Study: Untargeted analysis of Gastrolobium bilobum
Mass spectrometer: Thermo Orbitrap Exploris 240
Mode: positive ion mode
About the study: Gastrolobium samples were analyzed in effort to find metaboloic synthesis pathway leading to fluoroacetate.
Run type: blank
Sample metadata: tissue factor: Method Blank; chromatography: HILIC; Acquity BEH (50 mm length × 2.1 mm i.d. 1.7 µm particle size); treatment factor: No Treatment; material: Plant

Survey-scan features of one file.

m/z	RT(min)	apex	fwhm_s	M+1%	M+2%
54.0338	3.68	2.4e7	2	-	-
81.0447	3.69	1.2e7	2	-	-
59.0604	3.69	3.5e6	1	-	-
54.0338	3.70	2.4e7	1	-	-
54.0338	3.70	2.6e7	1	-	-
67.0416	3.71	3.3e6	2	-	-
54.0338	3.72	2.5e7	1	-	-
81.0447	3.72	1.2e7	1	-	-
67.0417	3.72	3.2e6	1	-	-
54.0338	3.73	2.6e7	1	-	-
59.0604	3.73	3.6e6	2	-	-
81.0447	3.73	1.2e7	2	4	-
54.0338	3.73	2.5e7	1	-	-
54.0338	3.74	2.6e7	1	4	-
54.0339	3.74	2.5e7	1	4	-
59.0603	3.74	3.5e6	1	-	-
81.0447	3.76	1.2e7	2	-	-
67.0416	3.76	3.4e6	1	-	-
54.0338	3.77	2.6e7	1	4	-
54.0338	3.78	2.5e7	1	-	-
